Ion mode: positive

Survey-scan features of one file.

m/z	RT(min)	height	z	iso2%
261.148	2.10	5.2e1	-	-
239.102	2.10	4.1e1	-	-
130.967	2.11	5.2e1	-	-
246.149	2.12	5.0e1	-	-
201.122	2.12	1.9e1	-	-
143.960	2.12	1.2e1	-	-
316.147	2.13	3.4e1	-	-
201.127	2.13	2.3e1	-	-
288.207	2.13	1.5e1	-	-
186.956	2.15	2.6e1	-	-
333.170	2.17	1.8e1	-	-
145.051	2.17	1.4e1	-	-
366.136	2.17	1.7e1	-	-
123.046	2.17	1.3e1	-	-
478.105	2.18	3.3e1	-	-
141.961	2.19	5.5e1	-	-
148.060	2.19	1.5e1	-	-
221.093	2.20	2.9e1	-	-
317.183	2.20	1.2e1	-	-
130.969	2.21	6.2e1	-	-
128.953	2.21	5.5e1	-	-
189.120	2.23	2.5e1	-	-
158.004	2.23	1.9e1	-	-
145.931	2.24	1.4e1	-	-
574.126	2.25	2.5e1	-	-
355.148	2.26	2.7e1	-	-
130.965	2.28	4.8e1	-	-
121.033	2.29	1.9e1	-	-
538.122	2.31	4.9e1	-	-
158.001	2.31	2.0e1	-	-
347.198	2.31	1.9e1	-	-
114.974	2.31	1.5e1	-	-
304.152	2.31	1.2e1	-	-
189.123	2.33	4.9e1	-	-
388.218	2.33	4.6e1	-	-
186.961	2.33	2.8e1	-	-
111.021	2.33	2.2e1	-	-
128.951	2.33	5.0e1	-	-
130.968	2.34	6.1e1	-	-
268.111	2.34	2.4e1	-	-
148.061	2.34	1.3e1	-	-
111.017	2.36	2.3e1	-	-
377.170	2.36	1.2e1	-	-
314.185	2.37	3.1e1	-	-
268.104	2.38	1.9e1	-	-
630.311	2.38	1.7e1	-	-
120.082	2.39	1.8e1	-	-
215.142	2.39	3.4e1	-	-
186.957	2.39	2.7e1	-	-
350.091	2.39	1.8e1	-	-
300.166	2.41	3.7e1	-	-
121.087	2.42	4.3e1	-	-
115.965	2.44	1.4e1	-	-
166.089	2.44	1.2e1	-	-
143.964	2.45	1.4e1	-	-
288.193	2.48	2.6e1	-	-
115.968	2.48	1.5e1	-	-
171.152	2.49	1.7e1	-	-
286.177	2.49	5.4e1	1	-
128.953	2.49	5.0e1	-	-
116.068	2.49	3.8e1	-	-
268.109	2.49	1.2e1	-	-
116.072	2.50	3.5e1	-	-
295.103	2.52	1.6e1	-	-
345.220	2.53	2.4e1	-	-
745.386	2.54	1.6e1	-	-
107.049	2.55	2.3e1	-	-
131.051	2.55	6.3e1	-	-
149.061	2.55	4.0e1	-	-
452.167	2.56	2.4e1	-	-
195.124	2.58	3.7e1	-	-
745.361	2.58	3.5e1	-	-
374.204	2.59	2.8e1	-	-
746.379	2.59	1.4e1	-	-
158.005	2.60	2.3e1	-	-
141.961	2.60	5.4e1	-	-
434.167	2.60	4.7e1	-	-
206.042	2.61	3.6e1	-	-
115.967	2.62	1.5e1	-	-
369.090	2.63	1.9e1	-	-
112.011	2.64	1.2e1	-	-
111.021	2.65	2.6e1	-	-
261.043	2.66	7.5e1	-	-
155.033	2.66	5.0e1	-	-
483.195	2.66	1.9e1	-	-
145.924	2.66	1.2e1	-	-
157.134	2.66	2.6e1	-	-
158.001	2.68	2.4e1	-	-
221.123	2.70	7.5e1	-	-
443.156	2.71	2.8e1	-	-
233.151	2.71	2.4e1	-	-
128.953	2.71	5.4e1	-	-
473.140	2.71	3.7e1	-	-
319.046	2.71	2.4e1	-	-
346.038	2.71	1.5e1	-	-
173.129	2.73	3.9e1	-	-
360.216	2.73	2.0e1	-	-
382.184	2.73	1.9e1	-	-
272.157	2.73	1.2e1	-	-
141.960	2.74	4.2e1	-	-
279.139	2.74	3.2e1	-	-
331.198	2.74	1.7e1	-	-
281.155	2.75	7.4e1	-	-
177.059	2.75	2.1e1	-	-
112.961	2.75	1.5e1	-	-
171.028	2.76	2.9e1	-	-
246.143	2.77	4.2e1	-	-
229.114	2.77	2.0e1	-	-
111.981	2.77	1.5e1	-	-
112.023	2.77	1.5e1	-	-
219.053	2.77	6.3e1	-	-
158.088	2.77	1.2e1	-	-
260.160	2.78	5.8e1	-	-
259.038	2.78	2.6e1	-	-
316.196	2.78	1.7e1	-	-
476.222	2.78	1.5e1	-	-
243.136	2.79	3.2e1	-	-
186.959	2.80	4.7e1	-	-
100.509	2.80	1.3e1	-	-
130.968	2.81	6.7e1	-	-
346.198	2.85	1.8e1	-	-
157.133	2.85	1.6e1	-	-
159.029	2.87	1.8e1	-	-
115.967	2.87	1.7e1	-	-
189.123	2.88	6.6e1	-	-
186.954	2.88	2.7e1	-	-
143.116	2.88	1.7e1	-	-
117.937	2.88	1.8e1	-	-
231.173	2.89	6.5e1	-	-
114.972	2.89	1.6e1	-	-
363.164	2.90	3.7e1	-	-
185.161	2.90	1.5e1	-	-
354.021	2.90	1.2e1	-	-
235.142	2.91	6.4e1	-	-
360.213	2.91	3.6e1	-	-
401.191	2.91	1.9e1	-	-
351.075	2.93	6.5e1	-	-
314.184	2.93	5.1e1	-	-
342.212	2.93	3.8e1	-	-
229.153	2.93	3.6e1	-	-
111.985	2.93	1.8e1	-	-
248.040	2.93	1.6e1	-	-
337.105	2.93	1.4e1	-	-
261.145	2.93	2.2e1	-	-
470.141	2.93	2.0e1	-	-
244.137	2.94	1.2e1	-	-
112.957	2.95	1.5e1	-	-
436.051	2.95	1.2e1	-	-
158.004	2.99	2.4e1	-	-
235.059	2.99	4.5e1	-	-
115.971	3.00	1.2e1	-	-
320.183	3.00	1.2e1	-	-
113.965	3.01	6.7e1	-	-
128.953	3.02	6.0e1	-	-
167.107	3.06	2.7e1	-	-
111.984	3.06	1.8e1	-	-
158.003	3.07	2.1e1	-	-
115.966	3.07	1.5e1	-	-
206.046	3.08	3.0e1	-	-
169.054	3.08	2.2e1	-	-
171.995	3.09	1.4e1	-	-
272.113	3.10	2.9e1	-	-
253.119	3.10	4.9e1	-	-
186.957	3.10	3.6e1	-	-
147.048	3.10	2.8e1	-	-
116.072	3.11	1.4e1	-	-
490.160	3.12	3.8e1	-	-
156.967	3.12	1.2e1	-	-
182.975	3.13	1.5e1	-	-
112.015	3.14	1.4e1	-	-
112.957	3.15	1.3e1	-	-
111.987	3.16	1.4e1	-	-
141.960	3.20	4.6e1	-	-
339.989	3.20	4.3e1	-	-
574.223	3.20	2.4e1	-	-
261.145	3.20	1.5e1	-	-
146.061	3.21	6.5e1	-	-
243.171	3.22	1.3e1	-	-
207.068	3.23	7.4e1	-	-
443.028	3.23	6.8e1	-	-
831.125	3.23	4.0e1	-	-
406.134	3.24	7.5e1	-	-
484.045	3.24	4.7e1	-	-
165.055	3.24	3.3e1	-	-
445.037	3.24	2.0e1	-	-
231.068	3.25	2.8e1	-	-
102.012	3.26	1.3e1	-	-
139.027	3.26	1.3e1	-	-
245.100	3.26	1.3e1	-	-
112.018	3.26	1.2e1	-	-
130.968	3.27	6.4e1	-	-
128.953	3.27	5.3e1	-	-
130.012	3.27	1.2e1	-	-
388.066	3.28	2.8e1	-	-
178.063	3.28	1.8e1	-	-
743.209	3.29	1.9e1	-	-
115.968	3.31	1.2e1	-	-
261.145	3.35	5.2e1	-	-
227.165	3.35	3.7e1	-	-
757.211	3.37	3.6e1	-	-
